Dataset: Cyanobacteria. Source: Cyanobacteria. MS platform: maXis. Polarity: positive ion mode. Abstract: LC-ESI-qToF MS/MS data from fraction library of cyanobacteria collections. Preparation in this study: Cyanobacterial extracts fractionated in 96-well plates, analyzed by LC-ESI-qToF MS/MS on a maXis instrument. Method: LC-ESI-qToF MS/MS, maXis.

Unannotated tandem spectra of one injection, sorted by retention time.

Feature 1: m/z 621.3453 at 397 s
intense: m/z 619.3079	619.4381
moderate: m/z 135.0432	153.0524	248.0907	301.1104	323.2231	385.1862	398.2706	448.3036	583.3321
faint: m/z 151.0995	249.0912	279.1379	288.0900	397.1790	506.2612	584.3581

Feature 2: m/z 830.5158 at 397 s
intense: m/z 185.1326	218.1607	224.0887	229.0678	323.8174	347.1854	404.2256	410.7163	411.2650	416.2040	487.3015	583.2982	718.0554	747.5247	767.4579	774.4503	794.7297	827.4709

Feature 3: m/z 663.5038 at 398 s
intense: m/z 137.0284	143.0862	145.0139	159.0800	208.9701	215.1229	259.0843	301.1390	363.2471	365.2599	413.2209	500.3913	506.7979	547.1845	586.1570	596.8058	619.2874	661.2119

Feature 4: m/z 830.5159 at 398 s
intense: m/z 109.1095	245.0555	286.0733	288.1517	360.1328	363.2532	374.1417	404.2139	422.2554	424.3021	492.1904	493.2949	669.3638	704.4194	708.3539	709.3585	727.4418	728.4332

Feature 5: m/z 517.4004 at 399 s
intense: m/z 118.9432	222.1681	261.0871	301.1700	317.6935	320.1994	328.1005	341.1337	361.1670	379.2368	417.2237	425.2832	439.0037	442.3239	447.7107	451.1452	454.1559	507.1831

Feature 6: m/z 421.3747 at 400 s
intense: m/z 133.0878	224.0865	239.1489
moderate: m/z 123.1188	152.0663	177.1125	181.0422	184.0890	198.0767	230.0633	257.0129	259.9897	266.1415	280.1565	306.1823	374.2261	406.2917	419.2707

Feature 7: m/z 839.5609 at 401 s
intense: m/z 100.9982	190.0779	205.1244	224.0921	240.1117	265.1230	288.9289	300.0801	300.2008	319.2818	346.2409	388.1927	458.2505	496.2753	532.2831	583.2643	725.4425	755.4525

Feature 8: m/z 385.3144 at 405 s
intense: m/z 125.0565	135.0784	135.1178	205.1642	277.2358	279.2317	343.1553	350.2654	351.2680	352.2736	369.3302	371.2260	383.2903
moderate: m/z 143.0554	261.9597	305.8375	309.2231	367.1227

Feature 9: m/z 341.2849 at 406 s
intense: m/z 121.0977	129.0656	149.1271	155.1080	195.1411	207.1620	215.1614	221.1967	239.1629	241.1709	275.1952	277.2162	291.1899	293.2517	309.8747	311.2040	339.0864	339.2017

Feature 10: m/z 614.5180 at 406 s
intense: m/z 133.9821	147.9918	166.0868	177.1086	213.1342	223.1339	237.0776	277.1433	279.1948	327.2439	415.2674	434.1505	469.2118	501.2762	523.3124	582.7661	597.4600	598.4316

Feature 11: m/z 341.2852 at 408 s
intense: m/z 93.0674	103.0871	139.0536	139.0770	207.0946	225.1628	263.9672	276.1565	289.0911	289.1182	289.7514	293.1900	301.1359	310.9438	316.6943	321.2656	339.2473

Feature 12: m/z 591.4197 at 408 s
intense: m/z 166.0917	189.0365	212.1298	294.9338	303.1390	415.3627	453.4824	469.2394	515.2614	585.3484	589.2605	589.4093
moderate: m/z 159.1178	194.9240	233.0676	248.0807	341.4210	531.3740

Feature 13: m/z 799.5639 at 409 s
intense: m/z 164.0740	253.1696	262.1482	307.2208	314.2621	321.2512	353.2317	382.2654	424.2704	425.1072	433.2835	469.2756	488.2646	561.2741	660.0256	701.4230	797.5006	797.5607

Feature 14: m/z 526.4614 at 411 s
intense: m/z 133.0832	221.1376	327.1994	509.4043	510.4063
moderate: m/z 177.1096	222.1385	283.1737	315.2865	316.2869	319.0573	328.2036	382.2778	399.6990	448.9878	483.2591	511.3980	521.3689

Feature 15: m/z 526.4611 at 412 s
intense: m/z 327.1995	509.4001	510.4084
moderate: m/z 177.1113	178.1159	221.1371	274.1815	283.1794	286.9894	315.2836	328.1971	329.2065	363.0831	389.6870	472.2351	509.5116	511.4029	512.4120

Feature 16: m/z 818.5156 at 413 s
intense: m/z 109.0990	134.0968	331.1753	334.9237	379.6861	390.2001	391.2050	497.3030	507.3959	570.3104	621.1652	679.3465	680.3397	715.4329	716.4412	761.4429	797.4689	816.4346

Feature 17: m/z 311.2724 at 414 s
intense: m/z 309.2085
moderate: m/z 147.1184	183.0690	211.1535	219.0874	228.8958	230.8905	270.1004	275.0786	277.0893

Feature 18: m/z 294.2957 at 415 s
intense: m/z 91.0582	93.0730	97.0999	109.0979	116.1016	142.1188	160.1334	169.1604	171.1595	179.1393	189.0475	189.1659	196.1650	210.1889	212.1933	213.0930	238.2214	247.1881

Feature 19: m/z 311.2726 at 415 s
intense: m/z 161.0919	172.8955	183.0667	191.9342	204.9758	230.8877	254.8663	263.1332	267.1127	274.1851	277.7161	285.9050	304.1269	308.2399	309.1178	309.2040
moderate: m/z 196.9826	214.9273

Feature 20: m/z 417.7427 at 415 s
intense: m/z 123.1230	133.0820	134.0947	135.1037	143.0575	180.1014	239.1484	248.1026	253.0822	257.1847	299.6969	323.1693	348.2821	350.8863	366.2151	378.1600	406.1575
moderate: m/z 233.0369

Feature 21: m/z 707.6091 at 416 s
intense: m/z 348.2857	382.2711	383.2733
moderate: m/z 349.2905	384.2759
faint: m/z 355.2852	417.7238

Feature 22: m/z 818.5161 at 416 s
intense: m/z 290.1704	390.1972	391.2026	491.2251	678.3544	694.3450	695.3500	715.4415	716.4378	761.4464	762.4453	816.4489

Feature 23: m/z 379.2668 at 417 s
intense: m/z 195.1217	223.1285	279.1566	377.2283	377.3245
moderate: m/z 113.1293	133.0851	152.1436	179.1029	194.1238	207.0986	224.1384	249.1443	253.1347	261.1454	280.1605	301.1461	330.1010

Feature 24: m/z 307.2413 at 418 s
intense: m/z 101.0561	109.1034	127.1416	145.0644	170.9593	175.1458	204.1391	243.1527	247.8836	265.1293	266.1121	273.1516	278.1146	293.1286	296.2274	305.1613	305.2479

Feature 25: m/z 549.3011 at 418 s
intense: m/z 109.0660	133.0822	134.0602	135.0426	163.1414	166.0878	212.1095	220.0975	248.0938	259.1806	266.2148	301.1842	334.1818	368.6992	371.2293	503.3234	513.2867	547.3608

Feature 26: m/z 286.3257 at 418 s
intense: m/z 97.1000	109.0639	111.1147	119.0811	125.0965	135.0483	135.1165	147.1151	153.1198	161.1275	183.1369	189.1624	197.1533	217.1948	219.1969	235.2053	236.0548	284.3297

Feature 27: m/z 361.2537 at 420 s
intense: m/z 105.0708	286.3126	328.2621	359.2179
moderate: m/z 103.9557	137.0983	151.0971	160.0983	165.0569	188.1044	194.0426	204.1362	240.1022	242.0986	329.2724	330.2746	336.1201	341.2553

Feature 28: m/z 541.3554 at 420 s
intense: m/z 140.1163	169.1243	170.1068	283.1935	287.1248	313.1445	319.1676	321.2404	349.1501	359.1937	360.1505	383.3086	384.0038	405.2336	498.2986	501.3510	510.0113	539.2720

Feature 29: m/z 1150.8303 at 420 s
intense: m/z 818.4655	819.4694
moderate: m/z 820.4752
faint: m/z 353.0809	818.6125	821.4788	822.4857

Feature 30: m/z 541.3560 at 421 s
intense: m/z 121.0296	135.0228	145.1002	238.1355	248.1153	269.1344	284.1679	287.1382	321.1832	359.1931	396.2005	405.2285	417.7302	424.1882	430.2934	457.1427	482.2315	537.5068

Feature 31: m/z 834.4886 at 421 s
intense: m/z 171.1049	201.1273	209.1198	222.1890	234.1321	248.1530	271.0699	294.9441	365.1344	417.7214	418.2286	430.9139	520.0927	680.7040	694.3350	701.0852	827.3538	832.4854

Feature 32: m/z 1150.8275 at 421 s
intense: m/z 818.4655	819.4695
moderate: m/z 820.4765
faint: m/z 485.2607	821.4739

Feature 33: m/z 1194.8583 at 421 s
intense: m/z 399.3055	818.4662	819.4703
moderate: m/z 400.3095	820.4724
faint: m/z 189.0528	379.2524	399.2257	499.1429	541.3203	658.9263	803.5125	820.5610	821.5775	828.8429	977.3044	985.7784	1148.2924

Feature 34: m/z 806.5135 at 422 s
intense: m/z 226.9491	251.0710	279.1575	333.6760	334.1852	345.2190	367.2215	379.2430	395.1963	534.3920	603.4564	625.3348	648.4033	680.3121	706.0053	796.9252	803.3488	803.5125

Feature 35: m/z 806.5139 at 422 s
intense: m/z 173.0790	208.1398	222.9375	355.2942	366.2995	376.1893	469.1921	485.2441	623.9229	646.7377	680.3276	699.1323	703.4233	736.7524	740.2680	745.7637	760.8348	788.5317

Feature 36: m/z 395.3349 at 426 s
intense: m/z 195.1247	333.2746	335.2902	377.3219	393.2891
moderate: m/z 133.0800	134.0968	174.0723	196.1233	250.9350	252.0871	286.3036	312.2570	315.8617	346.0510	360.3613	378.3320	379.3332

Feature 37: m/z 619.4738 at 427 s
intense: m/z 56.0332	181.0979	191.1160	192.0264	200.0249	207.1269	223.2163	279.1905	305.2419	319.1173	322.2037	355.2865	361.0305	378.4578	391.2011	398.1879	557.0703	617.3367

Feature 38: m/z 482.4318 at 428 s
intense: m/z 283.1741	465.3774	466.3769
moderate: m/z 127.1495	133.0838	142.9369	177.1104	265.1627	271.2591	284.1791	397.2418	467.3815
faint: m/z 107.0856	203.0199	333.3012	391.1972	468.3808	480.5191

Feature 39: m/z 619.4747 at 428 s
intense: m/z 133.0732	135.0804	177.1291	249.1507	297.1387	311.2508	321.2110	355.2790	393.2943	397.3424	401.2399	410.9942	412.7917	481.5100	501.0116	506.2105	595.8963	616.3135

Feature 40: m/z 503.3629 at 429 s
intense: m/z 501.3726
moderate: m/z 124.9961	149.0747	293.9601	311.2064	311.2592	313.1933	315.0453	321.0758	346.2437	374.2305	381.1458	383.1612	413.2892	458.3089	460.3094	466.2231	501.3002

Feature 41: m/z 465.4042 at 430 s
intense: m/z 133.0849	177.1088	183.2068	283.1743	284.1782
moderate: m/z 113.1285	178.1102	195.1220	221.1398	239.1462	265.1636	271.2664	315.2887	316.2863	383.3135	398.0853	399.3080	463.2926

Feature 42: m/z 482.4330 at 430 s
intense: m/z 283.1730	465.3758
moderate: m/z 133.0917	195.1268	233.7607	239.1409	258.9018	285.1082	321.2167	361.1711	364.1296	378.1797	378.8418	395.9914	409.0886	440.4342	462.2294	466.3795

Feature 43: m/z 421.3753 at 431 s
intense: m/z 133.0854	239.1479
moderate: m/z 151.0943	177.1124	184.2088	195.1232	221.1360	240.1505	271.2633	407.3438
faint: m/z 127.1446	135.0886	135.1130	211.0700	355.2758	392.0840	418.2693	419.2766

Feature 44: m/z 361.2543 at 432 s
intense: m/z 105.0696	131.0879	133.0825	159.0624	194.9100	226.9597	236.0516	241.0622	273.1876	286.3033	287.1146	294.0322	317.8498	340.3146	347.0631	359.2224	359.2902	359.3711

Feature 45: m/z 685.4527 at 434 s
intense: m/z 203.0425	211.0917	215.0001	243.0871	287.1176	348.2910	355.2841	361.2404	367.2554	379.2248	401.2957	430.1770	431.1972	487.3361	497.3056	586.9420	603.4335	683.4321

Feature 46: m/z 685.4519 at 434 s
intense: m/z 345.2414	346.2505	355.2840	429.1706	497.3167	604.4492	683.4346
moderate: m/z 206.0861	311.2424	350.3043	361.2285	362.2260	586.1724	594.2666	603.7947	610.2872	616.8391	682.5006

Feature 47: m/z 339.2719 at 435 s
intense: m/z 293.2109	294.2137
moderate: m/z 109.1007	131.0858	135.0770	153.0897	171.1052	179.1032	219.1352	219.2000	248.1188	257.0445	275.1969	285.1421	320.3033	321.2437	321.3121	337.2444

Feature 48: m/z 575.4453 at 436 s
intense: m/z 106.8677	192.0311	216.9311	263.1822	288.9226	343.2145	354.7025	361.2356	379.3228	387.1698	429.2293	465.3246	484.9590	506.6553	523.7766	531.9204	552.2859	573.3812

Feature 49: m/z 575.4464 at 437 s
intense: m/z 207.1844	247.1694	248.1027	261.1225	273.9973	276.1198	288.9242	305.0822	311.2207	311.2515	317.2218	397.3438	398.3485	425.2175	514.8452	527.9105	573.2651	573.3426

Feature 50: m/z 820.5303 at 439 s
intense: m/z 157.1003	176.1029	332.0270	347.1739	355.2832	377.0845	389.2235	392.2213	479.5511	521.2183	533.1498	692.6778	694.3477	717.4902	746.4594	818.4499	818.4916	818.5770

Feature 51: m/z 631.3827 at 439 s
intense: m/z 138.0914	166.0870	171.0214	204.0506	226.9468	248.0899	254.1898	322.0323	349.1718	372.2491	373.1424	373.1896	404.2783	453.3452	511.3942	512.3975	539.3069	575.2862

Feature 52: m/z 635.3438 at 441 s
intense: m/z 135.0428	166.0848	204.0616	248.0917	279.1233	301.1143	311.2551	539.3022	575.2852	599.3318
moderate: m/z 138.0876	153.0565	188.0653	372.2475	404.2821	425.7420	577.2643	632.3440

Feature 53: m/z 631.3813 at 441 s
intense: m/z 133.0959	192.9996	248.0916	275.1542	293.2053	301.1141	404.2799	426.2622	433.6923	453.3451	464.2990	511.3896	539.3170	540.3036	575.2734	576.2822	611.0174	629.3872

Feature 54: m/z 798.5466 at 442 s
intense: m/z 134.0956	180.0985	198.1111	224.1981	262.1406	331.1985	439.2013	472.2790
moderate: m/z 170.1559	225.2036	226.2029	252.1948	265.1807	359.1960	360.1971	473.2866	529.2587	547.3151

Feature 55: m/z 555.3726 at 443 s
intense: m/z 138.0884	164.1201	165.0732	201.0980	214.0818	286.3123	307.1590	314.2573	373.2095	373.8230	374.2171	396.2169	419.2473	420.7240	476.1762	535.5161	538.3784	553.3683

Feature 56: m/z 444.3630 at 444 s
intense: m/z 405.2217	441.1831	442.1806
moderate: m/z 125.0158	178.1679	217.1041	242.0834	274.1923	295.1599	307.1827	331.7343	340.1426	340.3629	348.0617	379.2220	388.2986	394.2116	420.7893

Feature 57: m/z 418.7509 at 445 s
intense: m/z 133.0805	188.0665	199.0079	235.0737	239.1506	246.1821	277.1134	279.1481	303.1363	309.1269	343.2093	344.6874	377.2171	382.2318	390.2228	398.3362	416.2879	417.1963

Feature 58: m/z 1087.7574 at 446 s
intense: m/z 555.3392	556.3441
moderate: m/z 191.0836	321.2409	362.9288	407.2235	493.3535	505.0754	506.4271	523.7676	555.8795	557.3461	587.2140	607.3115	767.0075	820.5023	877.6514	1026.1472

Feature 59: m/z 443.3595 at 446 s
intense: m/z 141.9933	165.0903	179.9405	187.0741	259.1006	267.1652	293.2071	319.0825	332.8806	366.3033	375.2402	399.3692	407.2633	420.2380	440.3134	441.1909	441.2703	441.7638

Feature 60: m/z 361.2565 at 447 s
intense: m/z 105.0688	157.1007	218.1022	249.1009	282.9382	286.3026	328.2574	332.2925	359.1694	359.2486
